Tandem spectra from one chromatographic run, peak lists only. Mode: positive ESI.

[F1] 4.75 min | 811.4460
-----
255.2942 6
351.2378 8
383.1647 9
387.2589 9
407.1878 11
409.2296 23
425.1996 76
426.2149 11
427.2706 7
429.1870 9
443.2152 42
444.2054 8
461.2258 70
462.2239 22
611.2446 6
618.3220 8
651.2027 6
811.4460 100
-----

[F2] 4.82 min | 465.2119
-----
101.0661 100
121.1011 55
135.1098 53
161.1341 59
163.1496 55
203.1402 53
207.1425 53
213.1525 60
219.1716 81
226.1616 55
277.2053 53
345.1637 72
366.1233 72
389.2175 97
399.1586 60
405.1877 90
421.9503 71
431.2366 76
-----

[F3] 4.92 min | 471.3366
-----
171.1388 100
172.1413 12
453.3054 20
454.3102 5
469.2044 7
469.2923 4
471.3393 7
-----

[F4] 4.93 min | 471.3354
-----
133.0872 4
171.1383 100
172.1429 10
177.1134 3
453.3071 15
454.3105 6
469.2064 5
471.3374 5
-----

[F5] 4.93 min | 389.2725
-----
109.0659 15
135.1191 7
143.0856 8
147.1187 8
159.1180 8
161.1313 6
201.1640 5
215.1814 7
243.1746 5
247.1707 8
335.2382 9
353.2480 12
355.2584 8
371.2594 23
372.2619 11
373.2778 18
387.2390 59
389.2706 100
-----

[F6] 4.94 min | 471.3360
-----
89.0623 4
171.1386 100
172.1428 10
453.3048 19
454.3097 10
469.2077 5
469.2931 4
471.3345 6
-----

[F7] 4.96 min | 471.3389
-----
171.1377 100
172.1423 18
453.3034 16
454.3088 4
469.2884 7
-----

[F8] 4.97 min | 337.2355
-----
91.0498 4
107.0464 6
143.0903 6
172.0859 7
173.0438 5
189.0905 5
193.1366 9
210.9715 4
223.1214 4
259.1429 4
299.1720 11
313.0865 5
320.2575 4
325.2349 8
334.1789 4
335.1599 11
335.2735 7
337.2336 100
-----

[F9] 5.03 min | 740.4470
-----
133.0849 5
171.1406 12
174.1500 3
177.1118 4
230.1130 4
279.2388 4
295.1516 4
343.1317 4
393.1078 4
415.2606 4
489.3328 5
501.2575 4
596.3165 3
596.3425 4
679.8610 5
701.3517 4
738.4054 5
740.4507 100
-----

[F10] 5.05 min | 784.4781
-----
145.1029 10
233.1516 12
309.2537 35
310.2578 27
338.2559 12
355.2617 72
356.2677 21
373.2768 100
374.2835 13
375.2176 11
391.2277 11
391.2816 69
392.2895 49
393.2624 19
749.3682 10
780.5309 13
782.3386 15
784.4724 90
-----

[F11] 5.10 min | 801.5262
-----
355.2638 5
372.2673 3
391.2834 6
408.3116 3
411.2517 100
412.2550 20
413.2651 63
414.2721 14
799.5151 4
801.5314 4
-----

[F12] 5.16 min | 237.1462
-----
136.1214 6
143.0037 7
165.1876 8
168.9978 14
189.1228 5
190.1560 6
197.0271 8
231.8310 7
237.1482 100
-----

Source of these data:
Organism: Homo sapiens
Mass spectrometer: maXis
Study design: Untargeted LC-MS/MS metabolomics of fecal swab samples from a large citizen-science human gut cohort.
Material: feces
Extract: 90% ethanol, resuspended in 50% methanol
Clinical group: unhealthy (not otherwise specified)
Data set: AmericanGut3K dataset
MassIVE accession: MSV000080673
